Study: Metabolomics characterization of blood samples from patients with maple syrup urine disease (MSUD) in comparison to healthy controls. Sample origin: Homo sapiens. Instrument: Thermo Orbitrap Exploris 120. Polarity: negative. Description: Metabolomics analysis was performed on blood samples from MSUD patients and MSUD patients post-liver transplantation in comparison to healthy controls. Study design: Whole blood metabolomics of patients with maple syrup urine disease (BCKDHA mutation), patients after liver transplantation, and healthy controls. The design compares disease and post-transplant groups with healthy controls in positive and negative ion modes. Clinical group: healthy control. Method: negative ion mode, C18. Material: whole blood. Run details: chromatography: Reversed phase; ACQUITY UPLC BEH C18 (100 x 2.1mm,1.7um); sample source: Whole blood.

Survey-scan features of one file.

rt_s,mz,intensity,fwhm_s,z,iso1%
114,234.064,1.7e5,3,-,-
114,204.946,1.6e5,17,-,-
114,273.134,1.4e5,3,-,-
114,469.136,1.0e5,4,-,-
114,483.169,9.0e4,11,-,-
114,604.328,7.3e4,3,-,-
114,271.155,7.1e4,11,-,-
114,295.155,6.5e4,7,-,-
114,224.166,6.4e4,1,-,-
114,279.160,6.3e4,8,-,-
114,270.208,6.2e4,2,-,-
114,293.176,7.7e5,2,1,18
114,287.150,5.2e5,3,1,16
114,375.218,1.9e5,9,-,-
114,413.218,1.4e5,6,-,-
114,267.160,1.4e5,8,-,-
114,179.108,1.3e5,4,-,-
114,283.192,1.3e5,7,-,-
114,458.240,7.4e4,3,-,-
114,652.347,6.2e4,3,-,-
114,353.214,6.2e4,3,-,-
114,263.165,6.2e4,4,-,-
114,439.251,5.5e4,1,-,-
114,597.236,5.4e4,3,-,-
114,481.244,5.4e4,6,-,-
114,499.164,6.4e5,10,1,27
114,427.234,5.4e5,4,1,23
114,369.174,4.9e5,3,1,21
114,211.134,3.6e5,3,-,-
114,497.149,1.6e5,8,-,-
114,305.143,1.4e5,2,-,-
114,327.054,1.1e5,4,-,-
114,227.015,7.0e4,12,-,-
114,469.244,6.4e4,6,-,-
114,281.176,6.1e4,8,-,-
114,221.155,5.4e4,4,-,-
115,464.302,4.1e5,2,1,32
115,167.144,1.7e5,2,-,-
115,650.331,8.6e4,8,-,-
115,459.260,7.6e4,8,-,-
115,373.202,5.7e4,8,-,-
115,483.152,5.0e5,3,1,25
115,167.108,3.7e5,4,-,-
115,630.307,1.8e5,3,1,37
115,309.171,9.5e4,3,-,-
115,394.976,7.0e4,2,-,-
115,242.070,6.3e4,5,-,-
115,339.218,6.1e4,8,-,-
115,263.129,5.9e4,12,-,-
115,222.841,5.6e4,11,-,-
115,164.072,2.7e5,2,-,-
115,142.944,8.8e4,19,-,-
115,229.942,5.4e4,15,-,-
115,160.943,5.3e4,8,-,-
115,80.917,7.7e5,26,-,-
115,680.036,1.5e5,2,-,-
115,574.279,1.4e5,7,1,37
115,541.205,1.2e5,4,-,-
115,578.310,5.6e4,9,-,-
116,412.967,5.4e5,2,-,-
116,451.143,4.9e5,6,1,26
116,227.165,3.0e5,2,-,-
116,295.192,2.5e5,5,-,-
116,610.336,2.3e5,5,1,42
116,385.132,1.6e5,2,-,-
116,414.213,1.6e5,7,-,-
116,673.187,9.8e4,2,-,-
116,201.150,9.7e4,4,-,-
116,329.197,9.7e4,6,-,-
116,581.241,8.2e4,7,-,-
116,273.117,5.9e4,2,-,-
116,513.179,5.8e4,7,-,-
116,216.854,5.4e5,14,-,-
116,368.977,3.7e5,2,-,-
116,239.129,3.1e5,3,-,-
116,162.934,2.7e5,9,-,-
116,508.268,2.1e5,6,1,32
116,395.225,1.6e5,5,-,-
116,417.156,1.5e5,4,-,-
116,478.199,1.5e5,2,-,-
116,507.224,1.2e5,2,-,-
116,477.177,7.9e4,3,-,-
116,453.159,7.8e4,9,-,-
116,596.321,7.3e4,4,-,-
116,485.148,6.8e4,4,-,-
116,369.051,5.9e4,1,-,-
116,477.159,5.9e4,4,-,-
116,457.245,1.4e5,5,-,-
116,284.223,1.2e5,2,-,-
116,495.151,1.1e5,4,-,-
116,321.207,8.7e4,9,-,-
116,193.123,7.7e4,9,-,-
116,492.237,7.7e4,4,-,-
116,177.055,7.5e4,15,-,-
116,199.865,5.7e4,8,-,-
117,173.955,5.0e5,17,-,-
117,243.197,4.1e5,2,-,-
117,217.962,2.2e5,18,-,-
117,217.854,1.4e5,15,-,-
117,540.945,1.3e5,9,-,-
